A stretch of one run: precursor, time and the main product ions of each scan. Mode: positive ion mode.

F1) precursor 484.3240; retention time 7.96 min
101.0580 / 100
101.0660 / 40
117.0952 / 13
217.1073 / 12
159.1040 / 11
133.0900 / 8
320.1864 / 7
191.1510 / 7
398.3746 / 7
402.2125 / 6
59.0479 / 6
133.0793 / 6
149.0342 / 6
382.3400 / 6
212.1533 / 6
347.1639 / 6
283.1823 / 5
193.1224 / 5

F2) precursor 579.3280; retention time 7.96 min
207.0658 / 100
149.0223 / 53
355.0815 / 22
149.0339 / 17
413.1346 / 15
413.1187 / 15
208.0744 / 12
561.1429 / 10
414.1271 / 8
297.0356 / 6
208.0655 / 5
444.3217 / 5
150.0282 / 5
562.1421 / 4
245.1464 / 4
396.1233 / 4
297.0520 / 4
156.1792 / 3

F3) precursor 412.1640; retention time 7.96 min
297.0395 / 100
149.0244 / 51
189.0564 / 41
355.0777 / 16
207.0643 / 9
289.1188 / 4
355.0993 / 3
247.0964 / 3
281.0414 / 3
121.0312 / 2
229.2097 / 2

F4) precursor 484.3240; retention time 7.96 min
101.0600 / 100
484.3264 / 12
368.1481 / 8
403.0983 / 8
330.1902 / 7
328.1995 / 6
102.0705 / 5
178.0940 / 5
177.1111 / 5
117.0987 / 5
351.0965 / 5
444.2779 / 4
336.2416 / 4
197.0481 / 4
392.2226 / 4
196.1501 / 4
323.2266 / 4
159.1072 / 4

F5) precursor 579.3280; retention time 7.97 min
207.0672 / 100
149.0235 / 68
413.1247 / 21
355.0876 / 13
208.0650 / 8
189.0565 / 7
297.0484 / 6
414.1214 / 5
121.0335 / 5
356.0848 / 5
561.1425 / 4
355.0748 / 3
297.0360 / 3
339.0928 / 3
247.0990 / 2

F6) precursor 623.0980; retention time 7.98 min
207.0666 / 100
229.0514 / 72
149.0265 / 35
247.0973 / 13
351.1552 / 12
399.0406 / 12
150.0283 / 11
435.1085 / 10
149.0191 / 9
589.3929 / 9
185.0598 / 9
367.1352 / 9
345.1585 / 8
383.1659 / 8
576.9706 / 7
246.1442 / 6
495.2445 / 6
169.0606 / 6

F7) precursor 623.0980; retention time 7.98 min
207.0676 / 100
229.0476 / 75
149.0227 / 20
230.0494 / 14
435.1054 / 11
439.7334 / 9
355.0889 / 8
457.0836 / 8
542.3312 / 8
171.0118 / 8
436.1059 / 7
534.3042 / 7
523.1700 / 7
193.0562 / 6
235.0868 / 6
411.2097 / 6
205.1305 / 6
582.2059 / 5

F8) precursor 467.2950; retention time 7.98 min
101.0625 / 100
467.2976 / 33
101.0550 / 24
385.1892 / 19
404.2906 / 14
392.2590 / 11
161.0997 / 11
273.0971 / 9
255.1509 / 8
403.1250 / 8
149.0234 / 8
385.9739 / 7
277.1230 / 7
397.6773 / 7
449.2527 / 7
286.0443 / 7
450.2378 / 7
159.1043 / 6

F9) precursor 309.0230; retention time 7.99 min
153.0920 / 100
175.0836 / 40
200.0636 / 39
212.1144 / 33
267.1928 / 33
245.1481 / 32
107.0436 / 31
253.1929 / 30
263.2068 / 30
249.0517 / 29
209.0630 / 28
195.0521 / 26
133.0998 / 23
125.1031 / 20
121.0716 / 20
225.0892 / 20
111.0841 / 19
186.0558 / 19

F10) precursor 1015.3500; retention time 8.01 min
601.1323 / 100
437.1958 / 41
602.1405 / 21
438.2042 / 4
601.1826 / 3
986.1559 / 3
944.9672 / 2
438.1867 / 2

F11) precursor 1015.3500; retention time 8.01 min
601.1323 / 100
437.1953 / 56
602.1431 / 23
602.1235 / 14
438.2057 / 9
601.2092 / 5
975.2499 / 4
784.3349 / 3
657.5024 / 3
736.9800 / 3
473.1493 / 3
954.4782 / 3
563.2910 / 3
716.3713 / 3
980.6141 / 2
529.1130 / 2
601.2861 / 2
665.1907 / 2

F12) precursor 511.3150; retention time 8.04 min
471.2422 / 100
254.1252 / 93
101.0613 / 63
347.1792 / 50
247.1056 / 34
129.0208 / 33
359.1359 / 32
290.1673 / 31
469.2443 / 29
122.1027 / 29
323.0994 / 29
273.1599 / 28
333.2133 / 28
207.1339 / 27
252.1297 / 26
354.1224 / 25
493.3464 / 25
390.1491 / 24

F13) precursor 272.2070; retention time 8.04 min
242.1933 / 100
155.0906 / 49
187.1367 / 37
171.1163 / 28
158.1052 / 27
109.1077 / 26
134.0612 / 26
146.1011 / 25
129.0668 / 24
174.1278 / 23
147.0805 / 22
200.1411 / 21
185.0977 / 21
215.0602 / 20
93.0717 / 20
212.1176 / 20
247.2193 / 18
216.0990 / 17

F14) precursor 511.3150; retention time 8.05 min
101.0642 / 100
310.1609 / 96
215.0599 / 75
257.1477 / 59
456.4197 / 54
89.0612 / 53
99.0397 / 49
471.2417 / 49
140.0759 / 48
371.2838 / 48
155.1149 / 46
101.0571 / 41
226.1569 / 40
426.3512 / 39
507.0362 / 38
163.1237 / 37
421.0842 / 36
217.1299 / 34

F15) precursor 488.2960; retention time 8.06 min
100.1122 / 100
488.2910 / 90
100.1211 / 52
305.1414 / 34
83.0834 / 31
247.1038 / 30
205.1313 / 24
447.2916 / 23
471.3214 / 22
328.8727 / 20
131.0672 / 17
296.1487 / 15
429.2862 / 15
194.1262 / 15
406.1157 / 15
205.0569 / 14
137.0633 / 13
93.0723 / 12

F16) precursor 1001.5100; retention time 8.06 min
423.3604 / 100
177.0486 / 39
469.3867 / 34
353.0814 / 29
405.3612 / 29
142.0310 / 26
159.0285 / 25
581.3846 / 24
424.3585 / 20
321.0808 / 20
470.3715 / 20
335.0635 / 19
645.4055 / 18
663.4235 / 18
405.3467 / 18
839.4543 / 16
317.0544 / 13
163.0578 / 13

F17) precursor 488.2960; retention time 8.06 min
100.1149 / 100
295.1928 / 20
100.1067 / 15
105.0746 / 14
345.1443 / 14
316.9751 / 12
373.1269 / 11
338.0635 / 11
470.2177 / 11
268.7593 / 11
258.1215 / 10
289.1444 / 10
243.0314 / 10
295.1606 / 9
247.0955 / 9
197.1238 / 9
365.0999 / 8
453.2809 / 8

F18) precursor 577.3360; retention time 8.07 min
300.2956 / 100
537.3211 / 78
463.7467 / 64
247.1074 / 54
309.1868 / 47
295.2080 / 42
389.1876 / 42
149.0285 / 41
113.0990 / 41
374.1277 / 37
555.8178 / 36
537.2748 / 33
502.7582 / 31
548.2800 / 31
311.1118 / 30
527.5363 / 30
549.2157 / 30
560.4452 / 30

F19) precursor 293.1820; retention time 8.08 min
133.0674 / 100
119.0941 / 40
105.0730 / 37
107.0867 / 35
173.1488 / 32
135.0788 / 32
131.0872 / 29
123.0783 / 27
91.0566 / 26
143.0846 / 25
275.2593 / 21
133.1034 / 21
219.1419 / 20
161.0964 / 19
173.1392 / 19
149.0950 / 19
279.1873 / 18
220.0994 / 18

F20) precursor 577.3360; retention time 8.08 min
339.0810 / 100
537.3260 / 100
571.6483 / 97
233.1720 / 94
323.1188 / 75
557.7850 / 69
229.0520 / 63
551.6895 / 63
218.0991 / 62
415.2278 / 62
519.1461 / 60
487.1650 / 57
430.8687 / 55
519.0369 / 54
127.1238 / 48
559.3359 / 46
568.3625 / 46
194.1191 / 45

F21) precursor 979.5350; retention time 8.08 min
979.5256 / 100
917.4908 / 13
971.8080 / 11
953.4089 / 11
922.7252 / 10
598.1944 / 9
248.0326 / 9
962.5852 / 8
738.3671 / 7
962.4487 / 7
932.6068 / 7
963.8425 / 7
695.9127 / 7
853.2428 / 7
205.1043 / 6
554.1714 / 6
832.4160 / 6
961.3648 / 6

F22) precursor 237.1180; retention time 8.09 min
159.1183 / 100
177.1310 / 60
119.0856 / 47
222.1318 / 30
149.1348 / 29
107.0855 / 26
121.1095 / 23
121.1012 / 22
135.1130 / 20
223.1045 / 17
91.0620 / 16
131.0900 / 16
105.0674 / 13
105.0734 / 13
91.0524 / 12
208.1204 / 12
222.1199 / 12
135.0779 / 11

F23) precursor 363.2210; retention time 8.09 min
319.2295 / 100
178.1311 / 37
277.1203 / 26
345.2630 / 26
185.1070 / 21
318.2455 / 21
281.2060 / 20
129.1234 / 18
181.0254 / 18
263.1070 / 18
271.1567 / 18
171.0976 / 17
95.0838 / 15
176.1476 / 15
290.2247 / 15
184.0775 / 15
163.1467 / 13
347.2854 / 13

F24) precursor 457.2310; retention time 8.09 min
293.2172 / 100
143.0863 / 85
110.0728 / 67
319.1024 / 63
294.2276 / 57
273.0774 / 56
216.1577 / 53
357.2500 / 52
381.2102 / 52
148.1281 / 51
149.0283 / 48
315.1297 / 46
294.2157 / 44
439.1154 / 38
133.1030 / 37
227.1492 / 37
285.1860 / 37
323.1070 / 36

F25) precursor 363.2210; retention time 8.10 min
319.2264 / 100
319.2375 / 62
282.1613 / 38
135.0817 / 37
213.1031 / 36
133.0650 / 35
240.1693 / 35
236.1595 / 34
282.1322 / 31
318.3363 / 29
233.0963 / 23
119.0665 / 22
150.0293 / 21
177.1276 / 21
290.1059 / 21
173.0963 / 20
183.1298 / 20
275.1689 / 20

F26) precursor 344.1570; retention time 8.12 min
97.0654 / 100
125.0669 / 65
125.0579 / 56
97.0725 / 38
126.0637 / 19
135.1172 / 14
107.0821 / 13
69.0715 / 12
262.1265 / 11
69.0774 / 11
132.0910 / 11
135.0775 / 10
117.0607 / 9
303.1966 / 9
317.1516 / 8
126.0708 / 8
145.1000 / 8
147.1204 / 8

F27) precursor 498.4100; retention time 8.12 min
492.9571 / 100
399.1621 / 82
335.2574 / 77
363.6659 / 72
481.2932 / 67
133.0898 / 58
412.3055 / 57
439.1550 / 54
464.4167 / 53
378.7983 / 52
220.1336 / 51
413.1977 / 49
436.2046 / 48
236.0387 / 47
333.1526 / 46
193.1737 / 43
141.1220 / 42
248.2117 / 42

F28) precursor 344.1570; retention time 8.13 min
125.0586 / 100
125.0665 / 68
97.0686 / 64
97.0624 / 42
79.0548 / 34
109.0670 / 23
303.1588 / 17
271.2019 / 17
299.2495 / 15
257.0504 / 13
95.0879 / 12
95.0494 / 12
177.1256 / 12
247.1524 / 10
135.0913 / 10
229.1856 / 9
227.1755 / 9
130.0784 / 9

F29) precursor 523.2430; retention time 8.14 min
443.1969 / 100
443.1759 / 84
135.0840 / 76
395.1542 / 46
362.1906 / 41
283.1035 / 32
295.1429 / 23
461.2882 / 22
404.7319 / 21
295.1591 / 20
381.1080 / 20
396.1513 / 20
463.2428 / 18
185.1385 / 18
432.1422 / 18
493.1612 / 18
322.0628 / 18
245.1699 / 17

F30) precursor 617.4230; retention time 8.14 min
437.3703 / 100
438.3759 / 41
587.2811 / 17
166.1260 / 16
600.2836 / 16
133.0930 / 15
298.0657 / 14
448.1705 / 13
530.1761 / 12
346.1852 / 12
101.0552 / 12
477.3865 / 10
558.2961 / 10
109.0743 / 10
497.2486 / 9
445.2976 / 9
513.7634 / 8
279.2076 / 8

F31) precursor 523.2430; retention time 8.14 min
443.1961 / 100
523.2432 / 36
443.1781 / 24
395.1447 / 23
466.2835 / 20
334.6702 / 19
377.1492 / 19
463.2509 / 18
112.1149 / 17
412.1826 / 16
409.1694 / 15
505.3293 / 15
389.1811 / 15
395.1626 / 15
229.0481 / 15
394.1317 / 15
207.1159 / 14
256.1875 / 14

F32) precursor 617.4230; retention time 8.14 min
437.3727 / 100
438.3802 / 54
587.3416 / 31
465.2763 / 23
346.1977 / 16
149.1406 / 14
228.2700 / 14
118.0939 / 12
166.1186 / 12
101.0571 / 11
369.2347 / 11
438.3976 / 10
237.0708 / 10
510.1712 / 9
466.0768 / 8
494.2310 / 8
537.2273 / 8
199.1476 / 8

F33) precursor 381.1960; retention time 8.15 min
256.2257 / 100
300.1976 / 65
363.2607 / 55
364.2693 / 48
308.1432 / 40
364.2324 / 37
341.2310 / 32
340.1896 / 32
184.1323 / 27
203.0366 / 25
168.0665 / 24
296.1840 / 24
91.0608 / 22
225.1360 / 22
237.1174 / 22
295.1033 / 22
107.0867 / 20
323.1355 / 19

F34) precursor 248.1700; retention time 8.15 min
133.1065 / 100
91.0570 / 57
216.1560 / 41
189.1793 / 39
159.0989 / 36
180.1398 / 33
220.1065 / 30
233.1268 / 30
174.0785 / 24
126.0007 / 23
107.0546 / 22
166.0222 / 22
246.1310 / 21
220.1143 / 20
121.0999 / 19
145.1045 / 19
91.0529 / 19
204.0811 / 19

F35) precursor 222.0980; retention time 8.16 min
207.1119 / 100
207.1006 / 95
105.0709 / 86
135.0848 / 60
192.0841 / 57
130.0842 / 55
119.0896 / 53
163.1068 / 52
206.0992 / 51
207.1209 / 46
205.1790 / 35
109.0695 / 32
135.0967 / 29
145.0751 / 28
140.0859 / 24
99.9361 / 22
207.0715 / 22
208.1105 / 22

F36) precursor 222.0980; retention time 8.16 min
207.1085 / 100
206.1002 / 78
93.0709 / 47
207.0981 / 43
96.0405 / 41
97.9819 / 41
107.0477 / 41
107.0810 / 38
108.0890 / 37
107.0892 / 33
181.1076 / 31
163.1204 / 30
141.9654 / 28
145.1070 / 28
96.9376 / 26
69.0316 / 25
84.9555 / 24
99.9381 / 24

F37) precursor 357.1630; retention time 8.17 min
163.1129 / 100
191.1113 / 94
191.1021 / 53
205.1201 / 51
177.1247 / 24
223.1351 / 18
121.1055 / 18
177.1336 / 14
237.1436 / 12
81.0720 / 10
121.0969 / 10
135.1192 / 9
293.1918 / 9
192.1115 / 9
105.0691 / 9
219.1009 / 9
297.0455 / 9
173.0937 / 8

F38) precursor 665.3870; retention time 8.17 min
516.6228 / 100
655.8422 / 65
612.3521 / 60
207.0686 / 47
406.2777 / 47
433.7150 / 47
359.8134 / 37
452.7511 / 36
523.0777 / 35
630.3566 / 34
647.1976 / 33
112.1169 / 32
377.2349 / 32
184.0814 / 30
345.1454 / 29
455.1331 / 28
275.2108 / 27
633.3596 / 27

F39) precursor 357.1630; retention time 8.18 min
191.1064 / 100
163.1201 / 38
223.1347 / 17
145.1032 / 12
163.1073 / 9
135.1158 / 8
162.0620 / 8
205.1194 / 8
316.2167 / 7
219.1018 / 6
192.1112 / 6
135.0848 / 6
177.1255 / 5
323.1015 / 5
260.1707 / 5
143.0878 / 4
219.0894 / 4
103.0248 / 4

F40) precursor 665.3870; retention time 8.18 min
461.1428 / 100
477.7664 / 85
271.1361 / 61
299.1434 / 60
462.1399 / 58
650.2141 / 55
362.0211 / 51
392.2394 / 44
132.0942 / 40
290.0781 / 40
313.0649 / 40
444.3655 / 40
460.1389 / 39
265.9897 / 38
626.2653 / 38
479.2335 / 36
260.0614 / 33
598.3031 / 33

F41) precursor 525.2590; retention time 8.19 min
97.1059 / 100
465.2568 / 76
349.0919 / 74
100.1186 / 55
385.2020 / 53
207.1307 / 50
497.2697 / 48
507.3167 / 47
485.2532 / 43
438.3170 / 42
485.1885 / 42
340.1104 / 40
484.3268 / 40
301.1734 / 38
261.1282 / 36
441.3056 / 36
309.1729 / 35
405.2895 / 34

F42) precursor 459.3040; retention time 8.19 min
277.1674 / 100
85.0424 / 88
441.2544 / 80
338.2262 / 72
325.1560 / 70
356.1589 / 70
210.0807 / 64
222.1139 / 61
115.0580 / 59
207.0704 / 59
368.2591 / 58
334.1919 / 52
95.0581 / 48
129.0704 / 47
421.2569 / 47
208.9612 / 45
213.1232 / 45
137.1331 / 44

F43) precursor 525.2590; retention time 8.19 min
405.1277 / 100
212.9285 / 80
313.1613 / 50
355.1830 / 50
435.2823 / 41
322.0670 / 38
183.1740 / 37
278.3002 / 34
221.2342 / 32
352.1522 / 31
296.8292 / 30
421.1292 / 30
443.1498 / 29
433.4398 / 28
366.2752 / 28
507.2529 / 28
449.1785 / 27
227.0754 / 26

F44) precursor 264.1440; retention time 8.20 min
235.1363 / 100
222.1259 / 63
149.0370 / 45
249.1463 / 40
249.1570 / 29
167.0893 / 28
149.0255 / 27
131.0921 / 25
181.0860 / 24
235.1589 / 23
182.1016 / 21
109.1025 / 21
235.1216 / 20
137.1015 / 19
250.0433 / 18
137.1383 / 17
95.0803 / 16
194.0977 / 15

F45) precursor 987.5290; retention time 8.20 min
423.3611 / 100
424.3652 / 28
469.3632 / 27
321.0935 / 23
944.4142 / 21
581.3850 / 20
914.9120 / 20
987.5376 / 19
600.4006 / 18
599.3950 / 17
470.3691 / 16
365.3335 / 14
163.0612 / 14
627.4014 / 14
405.3485 / 14
663.4368 / 14
582.3878 / 12
936.5031 / 11

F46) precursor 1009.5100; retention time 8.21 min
1009.4963 / 100
820.3521 / 7
135.0880 / 7
1004.8408 / 6
785.4865 / 5
926.0103 / 4
801.1335 / 4
699.2265 / 4
689.5056 / 3
934.2234 / 3
325.1140 / 3
849.1441 / 3
920.7625 / 3
1000.9221 / 3
207.1135 / 3
175.0954 / 3
599.3877 / 3
506.2935 / 2

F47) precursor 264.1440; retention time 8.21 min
235.1401 / 100
249.1513 / 58
209.1344 / 54
250.1505 / 52
248.1427 / 44
109.1097 / 43
81.0716 / 40
234.1338 / 40
107.0927 / 28
145.1044 / 27
248.1540 / 24
109.1012 / 24
207.0318 / 24
119.0983 / 23
221.1252 / 23
236.1327 / 22
176.0190 / 21
250.1620 / 21

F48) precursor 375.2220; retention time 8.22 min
375.2175 / 100
335.1563 / 37
159.0882 / 32
335.1678 / 29
197.1361 / 16
119.0794 / 14
235.0883 / 14
358.0745 / 14
163.1525 / 14
252.9876 / 13
281.1660 / 13
266.0963 / 13
245.1261 / 11
358.0595 / 11
162.8710 / 10
172.1254 / 10
93.0721 / 9
119.0904 / 9

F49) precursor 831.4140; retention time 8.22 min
831.4142 / 100
710.5771 / 5
680.2362 / 5
795.5286 / 4
375.0670 / 3
133.0626 / 3
791.0347 / 3
375.0519 / 3
343.1305 / 2
127.0788 / 2
167.0719 / 2
157.0524 / 2
655.4011 / 2
771.2430 / 2
794.7607 / 2
226.1486 / 2
511.2322 / 2
758.5169 / 2

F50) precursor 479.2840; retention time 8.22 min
439.2179 / 100
439.2004 / 93
439.2313 / 91
367.2025 / 48
369.2688 / 47
350.1605 / 39
209.0233 / 33
343.1940 / 33
307.1266 / 29
461.1956 / 27
154.0629 / 26
337.1253 / 26
347.9787 / 26
418.2681 / 26
438.1907 / 26
219.1394 / 25
161.0661 / 24
345.1849 / 23

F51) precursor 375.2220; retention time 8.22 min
335.1578 / 100
335.2220 / 79
252.9924 / 76
275.8624 / 58
228.0561 / 53
293.1853 / 52
295.2039 / 50
214.1357 / 39
358.0573 / 37
191.1032 / 36
233.0863 / 32
275.0642 / 32
142.0765 / 30
177.0975 / 29
281.2734 / 29
358.0728 / 29
353.1685 / 28
299.1189 / 27

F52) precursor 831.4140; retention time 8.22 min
831.4207 / 100
736.3489 / 8
375.0603 / 4
814.7877 / 4
439.2136 / 3
605.1518 / 3
795.9319 / 3
809.8717 / 3
544.6382 / 3
419.9941 / 2
811.0070 / 2
624.8522 / 2
123.0125 / 2
660.2810 / 2
771.8303 / 2
344.1458 / 2
573.1603 / 2
692.3497 / 2

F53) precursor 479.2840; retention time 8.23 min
439.2087 / 100
438.1909 / 76
438.2068 / 62
447.2317 / 26
439.1882 / 24
163.1194 / 20
225.1770 / 19
342.2129 / 16
351.2224 / 15
108.0830 / 15
80.9565 / 14
322.0795 / 14
380.2981 / 14
346.1705 / 14
157.1803 / 13
253.1341 / 13
293.0514 / 13
226.1701 / 12

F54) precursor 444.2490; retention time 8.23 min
398.2709 / 100
124.0413 / 26
427.2815 / 19
399.2653 / 15
426.2761 / 15
444.2544 / 13
142.0533 / 13
301.2237 / 12
328.1826 / 12
415.2049 / 12
186.1522 / 12
159.1190 / 11
226.1535 / 10
260.1736 / 8
316.1997 / 8
141.0278 / 8
171.1268 / 8
272.1678 / 7

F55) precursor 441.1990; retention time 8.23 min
423.2731 / 100
95.0901 / 86
111.1092 / 86
156.0772 / 84
401.1988 / 80
108.0961 / 73
359.1835 / 73
111.0398 / 71
205.1290 / 67
357.0829 / 67
381.2147 / 65
397.6823 / 65
109.1053 / 61
126.1344 / 61
215.1854 / 59
235.2466 / 59
329.2264 / 59
211.1474 / 57

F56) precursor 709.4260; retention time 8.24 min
709.4366 / 100
656.2606 / 9
524.7714 / 5
273.0522 / 4
575.2455 / 4
564.1889 / 4
229.0493 / 3
103.0823 / 3
264.1974 / 3
399.1447 / 3
580.3128 / 2
619.2179 / 2
641.2110 / 2
516.3017 / 2
577.3294 / 2
610.1642 / 2
460.0406 / 2
609.1796 / 2

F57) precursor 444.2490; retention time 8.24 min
398.2689 / 100
316.2056 / 36
399.2748 / 29
140.0706 / 26
123.1215 / 25
126.0544 / 24
325.1960 / 24
316.1917 / 24
124.0406 / 23
426.2682 / 19
382.2729 / 17
252.1937 / 16
361.2660 / 16
399.2626 / 15
123.1152 / 15
167.1093 / 14
342.2212 / 14
167.0815 / 13

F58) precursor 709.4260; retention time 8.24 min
709.4353 / 100
669.0218 / 13
610.1611 / 11
670.8381 / 10
411.2070 / 10
403.1102 / 7
568.6520 / 7
391.1311 / 6
158.0657 / 6
611.3911 / 6
500.2078 / 5
663.3348 / 4
631.1731 / 4
159.0274 / 4
336.1756 / 4
517.6572 / 4
621.1121 / 3
543.3206 / 3

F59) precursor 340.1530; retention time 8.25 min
161.0663 / 100
159.1234 / 79
131.0828 / 63
222.9968 / 60
161.0598 / 57
211.0639 / 50
159.0082 / 49
175.0834 / 45
139.0491 / 43
249.0784 / 43
131.9638 / 42
189.0891 / 41
198.0495 / 41
253.9251 / 37
191.0297 / 34
242.0838 / 34
256.9196 / 34
73.0638 / 32

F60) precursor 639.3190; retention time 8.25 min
451.2417 / 100
575.2293 / 55
362.1927 / 54
472.3619 / 54
343.1602 / 51
360.1817 / 51
634.1107 / 50
489.1802 / 43
496.9436 / 43
616.3118 / 43
458.2577 / 39
511.7435 / 39
238.0549 / 36
326.1597 / 36
600.3080 / 36
622.3117 / 36
298.2084 / 34
456.9418 / 34

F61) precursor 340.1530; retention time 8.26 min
231.1642 / 100
253.1946 / 99
173.1447 / 90
219.7728 / 81
197.1206 / 66
253.2060 / 66
155.1429 / 61
259.2156 / 58
239.1322 / 44
241.0154 / 44
259.1451 / 44
57.0350 / 43
213.1308 / 38
240.0964 / 36
136.1078 / 32
231.1934 / 32
253.1148 / 32
258.2063 / 32

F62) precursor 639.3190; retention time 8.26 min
149.0669 / 100
451.2301 / 90
392.2304 / 67
554.2850 / 67
359.2355 / 66
314.1443 / 60
174.1286 / 59
429.2701 / 59
618.3453 / 57
560.5907 / 55
599.1473 / 50
522.2689 / 48
607.8346 / 48
494.2119 / 47
575.3537 / 47
595.2237 / 47
622.3578 / 47
473.1176 / 45

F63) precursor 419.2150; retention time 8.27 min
401.2329 / 100
373.2331 / 75
315.1620 / 50
148.0660 / 37
276.1801 / 26
237.0932 / 19
379.1397 / 17
411.4198 / 16
160.1241 / 16
204.1256 / 16
110.0999 / 14
383.2940 / 14
205.1049 / 13
289.1891 / 13
363.2920 / 13
401.2554 / 13
340.0496 / 12
192.1135 / 12

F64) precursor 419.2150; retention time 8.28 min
373.2394 / 100
401.2320 / 80
221.1272 / 78
148.0663 / 55
107.0897 / 53
177.0650 / 52
246.1962 / 49
310.2651 / 48
338.2006 / 48
250.1452 / 47
105.0368 / 44
125.0922 / 44
137.0504 / 41
100.1161 / 39
234.1664 / 38
223.0963 / 36
183.0452 / 35
315.1732 / 34

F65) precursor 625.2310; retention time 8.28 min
367.1371 / 100
453.1731 / 73
539.2100 / 61
281.0996 / 27
454.1751 / 9
281.1165 / 8
368.1424 / 7
540.2240 / 6
540.2048 / 6
195.0628 / 4

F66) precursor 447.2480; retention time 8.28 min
292.2379 / 100
129.0546 / 94
417.2382 / 87
334.6859 / 79
366.1197 / 79
310.1963 / 75
143.0316 / 72
365.1181 / 72
347.1826 / 64
196.2024 / 58
221.1468 / 58
293.1064 / 57
404.2288 / 57
233.0561 / 53
390.2000 / 53
269.0792 / 51
420.1497 / 51
262.2141 / 49

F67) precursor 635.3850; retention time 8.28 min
563.3895 / 100
207.0669 / 55
149.0248 / 53
618.3189 / 41
393.1567 / 36
262.1338 / 35
595.3850 / 34
510.6053 / 32
571.2966 / 29
590.2439 / 29
594.7708 / 28
413.1409 / 27
281.2279 / 26
306.2401 / 23
609.3188 / 22
627.3140 / 22
255.0590 / 21
537.2646 / 21

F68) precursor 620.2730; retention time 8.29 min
155.0688 / 100
155.0781 / 45
241.1072 / 29
69.0318 / 22
69.0376 / 18
448.1939 / 17
259.1239 / 13
345.1606 / 12
248.1721 / 11
493.2401 / 10
345.1761 / 8
603.3405 / 8
561.3966 / 7
229.1400 / 7
431.2141 / 7
440.2990 / 6
238.1583 / 6
353.2424 / 6

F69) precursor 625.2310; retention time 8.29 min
367.1386 / 100
453.1756 / 59
539.2078 / 40
281.1003 / 33
368.1425 / 8
540.2078 / 7
454.1748 / 5
195.0707 / 4
540.2335 / 3

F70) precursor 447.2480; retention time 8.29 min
447.2469 / 100
180.1151 / 24
298.1963 / 24
407.2023 / 23
389.2294 / 19
365.1116 / 19
430.2485 / 19
349.1340 / 16
364.8936 / 16
309.1814 / 15
110.0596 / 14
171.1218 / 14
215.0376 / 14
429.2427 / 13
173.0170 / 13
177.0999 / 13
255.0797 / 13
265.1126 / 13

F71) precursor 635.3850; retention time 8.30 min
241.2288 / 100
207.0732 / 94
530.7208 / 71
560.6833 / 71
595.0532 / 66
129.0366 / 64
172.0735 / 52
372.7263 / 51
475.1942 / 51
409.1940 / 48
576.1478 / 47
248.1355 / 45
577.2374 / 45
239.0942 / 43
535.2438 / 43
574.4487 / 40
400.9416 / 39
453.1458 / 38

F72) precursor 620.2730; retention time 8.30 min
155.0716 / 100
241.1036 / 21
69.0314 / 19
327.1547 / 14
166.1306 / 10
69.0405 / 9
579.2948 / 8
156.0723 / 8
259.1262 / 8
259.1148 / 8
539.1403 / 7
115.0788 / 7
241.1165 / 7
443.6622 / 7
207.0729 / 6
392.2470 / 6
317.0460 / 6
309.2193 / 5

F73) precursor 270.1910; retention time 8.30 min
185.1260 / 100
185.1173 / 70
198.1275 / 37
252.1806 / 35
199.1334 / 30
184.1186 / 30
171.1008 / 19
228.1750 / 19
270.1880 / 18
160.1217 / 13
168.0877 / 13
197.1317 / 13
183.1174 / 13
161.0655 / 12
167.0782 / 12
227.1861 / 10
172.1094 / 10
253.1703 / 10

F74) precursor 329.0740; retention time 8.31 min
163.1138 / 100
189.1683 / 48
289.1543 / 43
191.1042 / 23
251.0384 / 22
292.8304 / 22
247.2274 / 21
214.1464 / 15
193.1107 / 14
215.1270 / 14
289.1817 / 14
129.0433 / 13
253.1614 / 13
84.0423 / 13
107.0852 / 13
120.0391 / 13
139.0545 / 13
157.9094 / 13

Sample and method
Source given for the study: cover crops
Preparation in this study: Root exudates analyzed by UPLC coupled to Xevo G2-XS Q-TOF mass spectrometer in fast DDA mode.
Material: root exudate
Dataset: CoverCrop RootExudates LCMS/MS DDA
MassIVE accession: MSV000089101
